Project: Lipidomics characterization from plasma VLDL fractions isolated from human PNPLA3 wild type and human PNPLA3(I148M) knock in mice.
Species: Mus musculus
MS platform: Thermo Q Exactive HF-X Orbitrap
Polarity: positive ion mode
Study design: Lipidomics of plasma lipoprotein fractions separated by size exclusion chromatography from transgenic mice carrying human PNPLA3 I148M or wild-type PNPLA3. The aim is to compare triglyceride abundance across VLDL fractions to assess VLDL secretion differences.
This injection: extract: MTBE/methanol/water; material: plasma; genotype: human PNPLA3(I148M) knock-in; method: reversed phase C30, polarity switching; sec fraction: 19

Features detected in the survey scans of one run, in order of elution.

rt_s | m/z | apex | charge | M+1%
1228 | 263.1865 | 1.6e5 | - | -
1228 | 475.3936 | 1.5e5 | - | -
1229 | 236.6913 | 2.8e5 | - | -
1229 | 937.7977 | 2.4e5 | - | -
1229 | 222.1349 | 2.4e5 | - | -
1229 | 938.7979 | 2.3e5 | - | -
1229 | 309.2033 | 2.2e5 | - | -
1229 | 307.2490 | 2.1e5 | - | -
1229 | 542.4267 | 2.1e5 | - | -
1229 | 340.3323 | 2.0e5 | - | -
1229 | 321.2645 | 2.0e5 | - | -
1229 | 270.1424 | 1.9e5 | - | -
1229 | 408.3321 | 1.7e5 | - | -
1229 | 331.2090 | 1.7e5 | - | -
1230 | 976.8008 | 3.7e5 | 1 | 74
1230 | 806.7240 | 2.8e5 | 1 | 65
1230 | 255.0750 | 2.6e5 | - | -
1230 | 746.6603 | 2.5e5 | - | -
1230 | 283.2128 | 2.5e5 | - | -
1230 | 575.5035 | 2.3e5 | - | -
1230 | 249.1555 | 2.1e5 | - | -
1230 | 345.1884 | 2.0e5 | - | -
1230 | 295.2128 | 2.0e5 | - | -
1230 | 373.1831 | 2.0e5 | - | -
1230 | 217.6842 | 1.9e5 | - | -
1230 | 217.6902 | 1.9e5 | - | -
1230 | 644.4949 | 1.7e5 | - | -
1230 | 791.6898 | 1.5e5 | - | -
1230 | 288.1304 | 1.4e5 | - | -
1230 | 252.1450 | 1.2e5 | - | -
1231 | 230.1948 | 4.6e5 | - | -
1231 | 230.4383 | 3.9e5 | - | -
1231 | 891.6850 | 3.4e5 | - | -
1231 | 996.8021 | 2.9e5 | - | -
1231 | 227.1869 | 2.8e5 | - | -
1231 | 230.4453 | 2.7e5 | - | -
1231 | 421.3518 | 2.1e5 | - | -
1231 | 1078.8855 | 1.9e5 | - | -
1231 | 469.3932 | 1.8e5 | - | -
1231 | 291.2538 | 1.8e5 | - | -
1231 | 265.1267 | 1.8e5 | - | -
1231 | 323.1455 | 1.7e5 | - | -
1231 | 686.6570 | 1.7e5 | - | -
1231 | 432.2379 | 1.5e5 | - | -
1231 | 335.2188 | 1.4e5 | - | -
1231 | 251.1253 | 1.3e5 | - | -
1232 | 350.2663 | 3.6e5 | - | -
1232 | 510.4046 | 2.4e5 | - | -
1232 | 294.1551 | 2.4e5 | - | -
1233 | 374.3028 | 4.0e5 | - | -
1233 | 973.8673 | 3.8e5 | 1 | 61
1233 | 219.0859 | 2.2e5 | - | -
1233 | 761.6738 | 2.2e5 | - | -
1233 | 248.1869 | 2.0e5 | - | -
1233 | 309.1305 | 2.0e5 | - | -
1233 | 266.1474 | 2.0e5 | - | -
1233 | 392.2875 | 1.9e5 | - | -
1233 | 293.1719 | 1.9e5 | - | -
1233 | 266.1966 | 1.8e5 | - | -
1233 | 313.1981 | 1.7e5 | - | -
1233 | 243.1815 | 1.6e5 | - | -
1233 | 212.1757 | 1.5e5 | - | -
1233 | 437.1931 | 2.3e5 | - | -
1233 | 372.2803 | 2.1e5 | - | -
1233 | 277.2020 | 1.7e5 | - | -
1234 | 889.7262 | 3.0e5 | - | -
1234 | 231.1198 | 1.8e5 | - | -
1234 | 294.9389 | 1.5e5 | - | -
1235 | 863.7104 | 4.9e5 | 1 | 59
1235 | 659.6042 | 2.1e5 | - | -
1235 | 770.6903 | 2.1e5 | - | -
1235 | 705.5912 | 2.0e5 | - | -
1236 | 989.8651 | 2.8e5 | - | -
1236 | 356.2853 | 1.9e5 | - | -
1236 | 453.3250 | 1.5e5 | - | -
1237 | 457.2773 | 1.8e5 | - | -
1238 | 849.6951 | 1.9e5 | - | -
1239 | 551.2410 | 2.2e5 | - | -
1239 | 325.1982 | 1.8e5 | - | -
1239 | 281.1595 | 1.5e5 | - | -
1239 | 281.2334 | 1.5e5 | - | -
1239 | 419.3147 | 1.5e5 | - | -
1239 | 444.3235 | 1.4e5 | - | -
1240 | 207.0853 | 3.0e5 | - | -
1240 | 237.1334 | 2.5e5 | - | -
1240 | 265.1657 | 2.4e5 | - | -
1240 | 221.1758 | 2.3e5 | - | -
1240 | 726.6114 | 1.9e5 | - | -
1240 | 313.1619 | 1.8e5 | - | -
1240 | 952.8017 | 2.5e5 | - | -
1240 | 280.1760 | 2.2e5 | - | -
1240 | 1020.8449 | 2.1e5 | - | -
1240 | 301.1621 | 2.1e5 | - | -
1240 | 230.6917 | 1.9e5 | - | -
1240 | 483.2719 | 1.8e5 | - | -
1240 | 365.1922 | 1.7e5 | - | -
1240 | 207.1494 | 1.6e5 | - | -
1240 | 252.1810 | 1.5e5 | - | -
1240 | 297.1672 | 1.3e5 | - | -
1240 | 270.1558 | 1.3e5 | - | -
1241 | 917.7005 | 4.9e5 | 1 | 72
1241 | 589.6035 | 3.5e5 | - | -
1241 | 224.1875 | 3.4e5 | - | -
1241 | 241.0957 | 2.6e5 | - | -
1241 | 954.7604 | 2.6e5 | - | -
1241 | 224.1944 | 2.6e5 | - | -
1241 | 964.8153 | 2.5e5 | - | -
1241 | 224.4386 | 2.3e5 | - | -
1241 | 265.2022 | 2.2e5 | - | -
1241 | 717.6141 | 2.1e5 | - | -
1241 | 963.8121 | 2.0e5 | - | -
1241 | 337.2344 | 1.9e5 | - | -
1241 | 327.1777 | 1.9e5 | - | -
1241 | 766.7176 | 1.9e5 | - | -
1241 | 261.2424 | 1.8e5 | - | -
1242 | 265.2387 | 2.2e5 | - | -
1242 | 301.1260 | 1.5e5 | - | -
1242 | 615.4875 | 1.4e5 | - | -
1243 | 998.8177 | 3.8e5 | - | -
1243 | 1019.8389 | 2.9e5 | - | -
1243 | 293.2699 | 2.2e5 | - | -
1243 | 268.1021 | 1.8e5 | - | -
1243 | 341.1568 | 1.5e5 | - | -
1244 | 317.1569 | 2.8e5 | - | -
1244 | 244.1404 | 1.9e5 | - | -
1244 | 743.6783 | 1.6e5 | - | -
1244 | 251.1251 | 1.5e5 | - | -
1245 | 390.2979 | 2.6e5 | - | -
1245 | 265.0907 | 2.6e5 | - | -
1245 | 617.6348 | 2.3e5 | - | -
1245 | 768.7085 | 2.3e5 | - | -
1245 | 996.8022 | 2.1e5 | - | -
1245 | 725.6879 | 2.0e5 | - | -
1246 | 867.6847 | 4.3e5 | 1 | 62
1246 | 889.7989 | 2.9e5 | - | -
1246 | 340.3321 | 1.5e5 | - | -
1247 | 211.6839 | 4.3e5 | - | -
1247 | 211.6900 | 2.8e5 | - | -
1247 | 510.4043 | 2.4e5 | - | -
1247 | 211.9409 | 2.1e5 | - | -
1248 | 891.7763 | 4.9e5 | 1 | 50
1248 | 224.8380 | 4.6e5 | - | -
1248 | 315.1777 | 3.4e5 | - | -
1248 | 573.4885 | 2.8e5 | - | -
1248 | 211.9350 | 2.3e5 | - | -
1248 | 272.9697 | 2.3e5 | - | -
1249 | 248.1241 | 2.6e5 | - | -
1249 | 210.1601 | 2.2e5 | - | -
1249 | 713.6560 | 2.2e5 | - | -
1250 | 601.5196 | 4.8e5 | - | -
1250 | 260.1353 | 4.4e5 | - | -
1250 | 700.6072 | 3.4e5 | - | -
1250 | 686.6572 | 2.9e5 | - | -
1250 | 338.2172 | 2.6e5 | - | -
1250 | 240.1705 | 2.2e5 | - | -
1250 | 563.5336 | 1.8e5 | - | -
1251 | 336.3258 | 3.9e5 | - | -
1251 | 204.1173 | 3.8e5 | - | -
1251 | 224.8350 | 3.7e5 | - | -
1251 | 231.1592 | 3.6e5 | - | -
1251 | 786.6851 | 3.6e5 | - | -
1251 | 684.6120 | 3.4e5 | - | -
1251 | 351.3297 | 3.3e5 | - | -
1251 | 212.1493 | 2.8e5 | - | -
1251 | 420.3319 | 2.2e5 | - | -
1251 | 373.1831 | 2.1e5 | - | -
1252 | 223.1917 | 3.5e5 | - | -
1252 | 661.6610 | 3.1e5 | - | -
1252 | 248.0453 | 2.9e5 | - | -
1252 | 212.1395 | 2.7e5 | - | -
1252 | 319.2841 | 2.7e5 | - | -
1252 | 679.6345 | 2.6e5 | - | -
1252 | 438.2273 | 2.4e5 | - | -
1252 | 204.1595 | 2.3e5 | - | -
1252 | 269.1605 | 2.2e5 | - | -
1252 | 263.1492 | 2.0e5 | - | -
1252 | 204.1239 | 1.6e5 | - | -
1253 | 993.7802 | 4.2e5 | - | -
1253 | 409.2547 | 3.7e5 | - | -
1253 | 319.1725 | 3.5e5 | - | -
1253 | 785.6880 | 3.3e5 | - | -
1253 | 244.1407 | 2.0e5 | - | -
1253 | 286.2376 | 2.0e5 | - | -
1254 | 339.0514 | 3.8e5 | - | -
1254 | 269.1720 | 3.6e5 | - | -
1254 | 345.1883 | 2.3e5 | - | -
1254 | 937.8032 | 2.8e5 | - | -
1254 | 205.0747 | 2.2e5 | - | -
1254 | 343.2241 | 2.1e5 | - | -
1254 | 339.1775 | 1.9e5 | - | -
1254 | 321.2644 | 1.6e5 | - | -
1255 | 255.0854 | 3.3e5 | - | -
1255 | 279.0933 | 2.7e5 | - | -
1255 | 571.4611 | 2.3e5 | - | -
1255 | 237.1958 | 2.2e5 | - | -
1255 | 340.3321 | 2.0e5 | - | -
1255 | 295.1876 | 1.9e5 | - | -
1255 | 477.4781 | 1.8e5 | - | -
1255 | 255.2178 | 1.6e5 | - | -
1256 | 230.6986 | 4.0e5 | - | -
